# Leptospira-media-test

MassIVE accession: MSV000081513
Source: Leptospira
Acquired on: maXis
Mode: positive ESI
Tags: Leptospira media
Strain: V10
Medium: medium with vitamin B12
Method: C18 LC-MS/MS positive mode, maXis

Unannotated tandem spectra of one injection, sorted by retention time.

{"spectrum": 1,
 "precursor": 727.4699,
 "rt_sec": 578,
 "m_z": [727.4700,591.5333,299.0637],
 "i": [100,7,5]}

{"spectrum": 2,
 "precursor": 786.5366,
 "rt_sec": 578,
 "m_z": [786.5399,505.3347,447.2978,433.2298,380.3163,354.3035,311.2583,184.0713,157.1031,140.0709],
 "i": [100,5,4,7,5,6,9,11,4,5]}

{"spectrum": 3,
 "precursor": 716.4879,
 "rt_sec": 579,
 "m_z": [713.5497,579.5402,578.5220,577.5196,576.5029,575.4982,339.2882,310.3119,308.2958,282.2776,265.2529,239.2394,95.0864,87.0455],
 "i": [6,21,30,100,10,22,6,8,10,5,6,6,6,10]}

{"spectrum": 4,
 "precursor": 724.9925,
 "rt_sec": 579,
 "m_z": [704.4679,580.5480,418.9928,149.0421,87.0436],
 "i": [82,88,100,88,95]}

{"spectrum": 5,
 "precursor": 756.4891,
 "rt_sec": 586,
 "m_z": [756.4885,733.4968,533.3239,417.2466,351.2748,350.2666,311.2581,200.1258,87.0438],
 "i": [100,5,5,6,8,14,6,4,8]}

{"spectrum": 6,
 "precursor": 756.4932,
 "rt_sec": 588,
 "m_z": [756.4940,754.5328,591.3824,350.2653,311.2605,200.1226],
 "i": [100,8,4,14,4,5]}

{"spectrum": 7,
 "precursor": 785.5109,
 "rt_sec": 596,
 "m_z": [785.5140,782.2449,431.2133,417.2514,313.2684,200.1226],
 "i": [100,9,5,5,7,5]}

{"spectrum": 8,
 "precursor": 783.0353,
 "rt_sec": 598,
 "m_z": [781.2459,780.2418,779.2325,431.2139,261.1734,200.1202,115.0714,87.0438],
 "i": [100,74,73,68,46,71,52,60]}

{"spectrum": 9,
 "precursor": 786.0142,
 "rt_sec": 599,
 "m_z": [786.0140,782.2443,765.5027,591.3678,533.3299,476.2728,417.2530,311.2612,184.0708,87.0440],
 "i": [100,7,9,15,8,8,10,10,9,9]}

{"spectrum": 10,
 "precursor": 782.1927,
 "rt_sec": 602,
 "m_z": [782.1873,446.1195,431.0905,374.1005,373.0970,372.0996,371.1047,363.0201,362.0278,361.0285,360.0302,359.0605,358.0687,357.0686,356.0721,355.0703,302.0606,301.0628,300.0650,299.0595,287.0055,286.0114,285.0156,226.0519,225.0625,224.0628,223.0624,169.0528],
 "i": [100,6,7,10,12,9,10,6,7,13,8,9,23,35,22,29,8,22,12,21,7,6,7,6,13,6,16,6]}

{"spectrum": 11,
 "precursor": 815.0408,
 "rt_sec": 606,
 "m_z": [815.0344,791.5353,765.4968,533.3342,475.2925],
 "i": [100,7,5,6,9]}

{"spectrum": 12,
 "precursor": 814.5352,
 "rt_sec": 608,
 "m_z": [814.5340,765.4980,707.4585,591.3691,533.3287,475.2892,191.8995,87.0444],
 "i": [100,6,6,5,7,6,6,5]}

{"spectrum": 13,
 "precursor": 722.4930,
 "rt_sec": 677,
 "m_z": [686.4357,685.4362,665.4575,664.4567,663.4538,622.0339,609.3964,608.3939,607.3907,553.3357,552.3336,551.3276,497.2742,496.2692,495.2647,440.2149,439.2019],
 "i": [12,49,10,34,73,2,7,41,100,6,34,86,5,15,59,2,6]}

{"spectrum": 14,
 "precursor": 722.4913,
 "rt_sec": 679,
 "m_z": [686.4412,685.4366,665.4586,664.4596,663.4525,609.4003,608.3947,608.2648,607.3912,607.2854,553.3294,552.3302,551.3285,497.2685,496.2696,495.2675,495.1198,440.2047,439.2047],
 "i": [15,66,14,45,98,10,41,2,100,2,8,40,99,5,26,68,2,3,9]}
